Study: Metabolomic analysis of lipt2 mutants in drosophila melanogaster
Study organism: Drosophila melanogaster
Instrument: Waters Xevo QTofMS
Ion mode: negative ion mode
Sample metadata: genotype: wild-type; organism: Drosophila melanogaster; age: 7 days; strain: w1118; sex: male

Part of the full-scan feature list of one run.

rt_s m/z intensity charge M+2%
168 149.063 6.9e0 - -
168 102.958 4.1e0 - -
168 87.047 3.0e0 - -
170 91.004 5.1e0 - -
171 144.048 1.1e1 - -
173 242.967 8.1e0 - -
173 218.009 6.7e0 - -
174 96.970 6.1e0 - -
175 120.044 3.0e0 - -
177 240.966 1.3e1 - -
177 89.023 7.1e0 - -
177 172.830 4.1e0 - -
178 128.962 7.1e0 - -
180 188.977 1.0e1 - -
180 142.023 1.0e1 - -
180 144.983 3.0e0 - -
182 118.921 5.1e0 - -
182 72.942 4.1e0 - -
183 60.020 5.1e0 - -
184 244.967 6.1e0 - -
185 60.015 7.1e0 - -
187 89.027 6.1e0 - -
188 174.821 3.0e0 - -
189 105.019 3.0e0 - -
190 120.037 3.0e0 - -
192 78.958 4.1e0 - -
193 218.007 1.0e1 - -
193 96.973 3.1e0 - -
194 219.003 4.1e0 - -
196 72.946 5.1e0 - -
198 242.961 1.4e1 - -
198 158.994 5.1e0 - -
199 240.967 1.3e1 - -
199 142.017 1.1e1 - -
199 157.995 3.0e0 - -
200 89.021 9.1e0 - -
200 96.968 7.1e0 - -
201 60.014 9.1e0 - -
201 243.978 3.0e0 - -
201 128.956 6.1e0 - -
206 118.919 1.1e1 - -
206 188.971 8.1e0 - -
206 170.832 7.1e0 - -
207 244.967 7.1e0 - -
207 125.033 2.0e0 - -
208 103.042 3.0e0 - -
208 187.006 2.0e0 - -
212 60.018 8.1e0 - -
213 188.968 9.1e0 - -
213 142.019 8.5e0 - -
213 116.971 6.1e0 - -
213 96.965 6.1e0 - -
214 72.942 4.1e0 - -
215 128.004 6.1e0 - -
215 73.033 3.0e0 - -
215 118.915 6.1e0 - -
222 158.004 5.1e0 - -
222 102.964 3.0e0 - -
223 298.999 6.5e0 - -
223 128.008 5.0e0 - -
224 114.057 4.0e0 - -
225 128.957 5.1e0 - -
225 91.003 4.1e0 - -
227 218.001 8.1e0 - -
227 188.973 1.1e1 - -
227 105.020 6.1e0 - -
230 242.970 1.1e1 - -
230 96.964 1.0e1 - -
231 172.823 5.1e0 - -
231 193.063 4.1e0 - -
233 90.995 3.0e0 - -
234 96.968 1.4e1 - -
235 90.995 3.0e0 - -
236 114.999 8.1e0 - -
236 60.016 7.0e0 - -
236 87.046 4.1e0 - -
236 142.024 1.1e1 - -
236 270.979 2.0e0 - -
237 114.050 4.1e0 - -
238 87.002 3.0e0 - -
238 172.832 3.0e0 - -
239 218.006 1.4e1 - -
239 103.029 5.1e0 - -
240 73.029 7.3e0 - -
241 91.002 3.0e0 - -
244 96.963 9.1e0 - -
244 133.311 5.1e0 - -
244 72.993 5.1e0 - -
245 89.024 9.1e0 - -
245 215.016 3.0e0 - -
245 684.086 7.1e0 - -
245 182.968 6.1e0 - -
245 228.162 3.0e0 - -
246 87.043 6.1e0 - -
248 140.012 3.0e0 - -
250 188.969 1.1e1 - -
251 128.008 3.0e0 - -
254 128.964 5.1e0 - -
254 201.029 5.1e0 - -
255 242.966 1.1e1 - -
257 60.013 5.1e0 - -
257 105.021 5.1e0 - -
257 232.995 8.1e0 - -
257 158.993 7.1e0 - -
257 116.974 3.3e0 - -
260 299.000 9.1e0 - -
260 142.499 2.0e0 - -
261 226.949 5.1e0 - -
262 244.964 7.4e0 - -
264 91.004 6.1e0 - -
264 136.871 3.0e0 - -
266 172.835 4.1e0 - -
266 168.832 4.1e0 - -
268 284.993 6.1e0 - -
268 91.008 6.1e0 - -
269 128.961 7.1e0 - -
269 244.977 6.1e0 - -
270 148.959 6.1e0 - -
271 232.982 9.1e0 - -
272 105.021 4.1e0 - -
274 240.972 1.5e1 - -
274 128.954 8.1e0 - -
274 244.965 6.1e0 - -
275 116.971 5.1e0 - -
276 60.017 8.1e0 - -
276 188.980 9.6e0 - -
280 240.967 1.6e1 - -
281 133.014 8.1e0 - -
281 118.917 5.1e0 - -
282 177.027 6.8e0 - -
283 244.963 1.0e1 - -
285 172.833 1.2e1 - -
285 168.839 9.1e0 - -
285 142.019 1.4e1 - -
286 142.979 1.2e1 - -
286 89.024 6.9e0 - -
286 174.825 4.1e0 - -
286 424.915 2.0e0 - -
287 188.976 1.1e1 - -
289 128.955 7.1e0 - -
292 99.009 4.1e0 - -
293 174.039 1.5e1 - -
293 166.994 1.1e1 - -
293 118.916 9.1e0 - -
294 70.946 8.1e0 - -
294 91.003 3.0e0 - -
295 174.831 1.1e1 - -
295 244.966 7.1e0 - -
296 188.973 1.2e1 - -
296 232.986 9.1e0 - -
296 201.025 6.1e0 - -
297 129.019 1.0e1 - -
298 254.083 7.1e0 - -
299 142.023 1.2e1 - -
299 114.058 4.1e0 - -
300 174.044 5.5e0 - -
301 297.068 1.6e1 - -
303 60.017 8.1e0 - -
303 117.015 4.4e0 - -
303 374.984 3.0e0 - -
304 128.960 8.1e0 - -
304 218.994 3.0e0 - -
304 115.006 6.1e0 - -
304 91.003 4.1e0 - -
304 105.016 3.0e0 - -
305 72.943 4.1e0 - -
306 194.930 1.0e1 - -
306 169.054 9.1e0 - -
307 138.981 8.0e0 - -
307 171.834 6.1e0 - -
307 128.962 4.4e0 - -
308 72.947 5.9e0 - -
308 89.028 5.1e0 - -
310 142.018 1.5e1 - -
310 142.370 2.0e0 - -
311 87.044 1.4e1 - -
311 116.971 6.1e0 - -
311 103.043 3.0e0 - -
311 78.959 5.1e0 - -
312 240.969 1.4e1 - -
312 232.986 1.3e1 - -
312 120.038 6.1e0 - -
313 121.039 2.0e0 - -
316 182.961 5.1e0 - -
316 128.028 2.0e0 - -
317 191.090 8.1e0 - -
317 218.909 3.0e0 - -
318 89.027 6.1e0 - -
319 191.021 1.2e1 - -
320 142.134 4.1e0 - -
320 61.015 3.0e0 - -
321 360.972 1.1e1 - -
321 172.834 7.1e0 - -
323 142.021 1.6e1 - -
323 89.022 7.1e0 - -
324 242.969 9.1e0 - -
324 87.042 8.1e0 - -
324 85.026 4.1e0 - -
325 201.020 5.1e0 - -
326 726.025 1.4e1 - -
